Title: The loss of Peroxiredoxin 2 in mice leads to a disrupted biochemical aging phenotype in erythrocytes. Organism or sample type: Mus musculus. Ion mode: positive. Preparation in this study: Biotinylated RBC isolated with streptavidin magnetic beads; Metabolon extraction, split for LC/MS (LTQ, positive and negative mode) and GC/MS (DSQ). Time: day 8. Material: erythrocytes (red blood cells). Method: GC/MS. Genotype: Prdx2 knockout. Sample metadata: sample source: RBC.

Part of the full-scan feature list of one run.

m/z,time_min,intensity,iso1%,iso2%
129.2,4.59,7.4e4,-,-
131.3,4.59,6.0e4,-,-
100.1,4.60,7.4e4,-,-
190.3,4.61,6.7e4,-,-
66.2,4.62,1.3e5,-,-
131.0,4.62,6.9e4,-,-
68.3,4.62,5.9e4,-,-
206.2,4.63,1.3e5,-,-
103.1,4.64,1.0e5,-,-
187.6,4.64,9.9e4,-,-
189.2,4.64,7.9e4,-,-
149.3,4.64,7.1e4,-,-
84.2,4.65,6.0e4,-,-
133.1,4.65,1.1e5,-,-
190.1,4.65,8.7e4,-,-
50.9,4.65,7.4e4,-,-
162.4,4.65,6.6e4,-,-
163.1,4.66,2.5e5,18,-
89.0,4.66,6.0e4,-,-
189.5,4.66,5.9e4,-,-
281.2,4.67,1.2e5,-,-
205.7,4.67,7.6e4,-,-
141.5,4.70,1.3e5,-,-
103.1,4.70,1.0e5,-,-
68.2,4.70,8.3e4,-,-
141.0,4.70,6.6e4,-,-
102.0,4.70,6.0e4,-,-
101.0,4.70,2.6e5,-,-
116.1,4.70,1.5e5,-,-
102.5,4.70,1.0e5,-,-
187.3,4.70,1.0e5,-,-
61.1,4.70,1.0e5,-,-
114.9,4.70,8.6e4,-,-
60.1,4.70,6.6e4,-,-
86.9,4.71,9.6e4,-,-
181.0,4.73,8.6e4,-,-
144.1,4.74,2.8e5,-,-
82.2,4.74,2.8e5,-,-
148.1,4.74,2.3e5,-,-
194.6,4.74,2.2e5,-,-
134.4,4.74,1.7e5,-,-
125.2,4.74,1.7e5,-,-
96.1,4.74,1.7e5,-,-
106.1,4.74,1.6e5,-,-
64.1,4.74,1.5e5,-,-
89.1,4.74,1.3e5,-,-
65.2,4.74,1.3e5,-,-
253.4,4.74,1.3e5,-,-
67.0,4.74,1.1e5,-,-
108.1,4.74,1.1e5,-,-
210.2,4.74,1.1e5,-,-
102.0,4.74,1.0e5,-,-
168.2,4.74,9.4e4,-,-
268.4,4.74,9.4e4,-,-
180.0,4.74,8.5e4,-,-
109.0,4.74,8.4e4,-,-
252.4,4.74,8.1e4,-,-
205.6,4.74,6.6e4,-,-
182.8,4.74,6.1e4,-,-
241.2,4.74,2.8e5,16,-
60.1,4.74,2.7e5,-,-
51.1,4.74,2.6e5,-,-
135.1,4.74,2.5e5,-,-
96.3,4.74,2.4e5,-,-
111.1,4.74,2.1e5,-,-
62.1,4.74,2.0e5,-,-
98.2,4.74,2.0e5,-,-
90.1,4.74,1.8e5,-,-
112.1,4.74,1.7e5,-,-
193.2,4.74,1.6e5,-,-
91.0,4.74,1.5e5,-,-
194.0,4.74,1.4e5,-,-
209.1,4.74,1.4e5,-,-
52.0,4.74,1.3e5,-,-
66.1,4.74,1.3e5,-,-
185.2,4.74,1.3e5,-,-
105.1,4.74,1.1e5,-,-
184.2,4.74,1.1e5,-,-
165.1,4.74,1.0e5,-,-
206.2,4.74,9.4e4,-,-
110.2,4.74,8.2e4,-,-
124.0,4.74,7.0e4,-,-
159.2,4.74,6.9e4,-,-
92.1,4.74,6.9e4,-,-
267.6,4.75,6.5e4,-,-
123.0,4.75,6.3e4,-,-
133.0,4.75,1.3e5,-,-
282.2,4.75,9.3e4,-,-
93.0,4.76,8.0e4,-,-
190.2,4.76,2.1e5,-,-
146.2,4.76,1.7e5,-,-
191.1,4.76,1.3e5,-,-
218.0,4.76,1.1e5,-,-
103.0,4.76,1.0e5,-,-
267.0,4.76,9.5e4,-,-
132.4,4.76,6.9e4,-,-
189.2,4.76,6.4e4,-,-
163.0,4.77,1.3e5,17,-
68.0,4.78,2.3e5,-,-
169.5,4.78,1.4e5,-,-
95.3,4.78,7.2e4,-,-
187.1,4.78,6.8e4,-,-
281.2,4.81,1.3e5,-,-
100.1,4.81,7.2e4,-,-
206.2,4.82,1.1e5,-,-
146.7,4.86,2.6e5,-,-
145.7,4.86,6.7e4,-,-
132.8,4.86,1.0e5,-,-
187.8,4.86,9.9e4,-,-
78.0,4.86,7.1e4,-,-
61.1,4.86,2.9e5,-,-
70.1,4.86,2.4e5,-,-
91.1,4.86,2.3e5,10,-
57.1,4.86,2.1e5,-,-
58.1,4.86,1.5e5,-,-
107.1,4.86,1.2e5,-,-
79.1,4.86,1.1e5,-,-
65.8,4.86,8.8e4,-,-
60.2,4.86,7.8e4,-,-
90.1,4.86,7.7e4,-,-
80.2,4.86,6.6e4,-,-
66.1,4.87,1.2e5,-,-
97.1,4.87,9.1e4,-,-
117.1,4.87,7.1e4,-,-
119.7,4.87,7.0e4,-,-
267.0,4.88,1.0e5,-,-
100.0,4.88,7.0e4,-,-
189.2,4.89,1.1e5,-,-
116.3,4.89,7.1e4,-,-
203.2,4.89,2.3e5,-,-
142.2,4.89,2.3e5,-,-
101.0,4.89,1.8e5,-,-
71.1,4.89,1.8e5,-,-
57.1,4.89,1.5e5,-,-
87.1,4.89,9.6e4,-,-
141.0,4.89,9.1e4,-,-
103.1,4.89,8.0e4,-,-
96.0,4.89,7.3e4,-,-
204.4,4.89,6.0e4,-,-
133.1,4.90,1.0e5,-,-
195.1,4.90,2.8e5,-,-
167.0,4.90,8.8e4,-,-
196.3,4.90,8.0e4,-,-
280.7,4.90,6.9e4,-,-
282.1,4.91,6.3e4,-,-
281.3,4.92,1.7e5,-,-
96.1,4.92,1.0e5,-,-
101.4,4.92,2.5e5,-,-
204.3,4.92,1.0e5,-,-
205.1,4.92,6.4e4,-,-
148.1,4.93,2.6e5,-,-
66.1,4.93,1.4e5,-,-
176.1,4.93,1.2e5,-,-
149.2,4.93,9.6e4,-,-
80.9,4.93,6.5e4,-,-
132.2,4.93,6.5e4,-,-
52.1,4.93,6.2e4,-,-
193.1,4.93,1.1e5,-,-
100.1,4.93,1.6e5,-,-
133.1,4.94,1.1e5,-,-
68.7,4.94,1.1e5,-,-
67.1,4.95,6.0e4,-,-
120.1,4.98,8.7e4,-,-
149.0,4.99,1.0e5,-,-
206.6,4.99,1.0e5,-,-
193.2,5.00,9.0e4,-,-
97.1,5.00,6.2e4,-,-
174.3,5.02,1.8e5,-,-
144.2,5.02,1.3e5,-,-
129.5,5.02,1.2e5,-,-
86.2,5.02,9.8e4,-,-
57.2,5.02,6.1e4,-,-
146.6,5.02,2.1e5,-,-
117.1,5.02,1.4e5,-,-
59.1,5.02,9.9e4,-,-
203.2,5.02,8.0e4,-,-
71.3,5.02,7.1e4,-,-
61.2,5.02,6.3e4,-,-
205.7,5.02,6.3e4,-,-
131.1,5.03,1.3e5,-,-
146.0,5.03,1.2e5,-,-
58.1,5.03,9.5e4,-,-
268.1,5.04,1.4e5,-,-
209.1,5.04,9.9e4,-,-
133.2,5.04,7.3e4,-,-
89.1,5.05,9.1e4,-,-
269.1,5.05,8.3e4,-,-
145.2,5.05,6.6e4,-,-
96.1,5.08,7.4e4,-,-
100.0,5.09,2.1e5,-,-
116.1,5.09,2.0e5,-,-
186.3,5.09,1.4e5,10,-
170.2,5.09,7.3e4,-,-
57.2,5.10,7.5e4,-,-
71.4,5.10,6.4e4,-,-
281.2,5.10,1.5e5,-,-
132.7,5.10,9.2e4,-,-
146.2,5.11,1.6e5,-,-
148.1,5.11,1.6e5,-,-
58.1,5.11,1.4e5,-,-
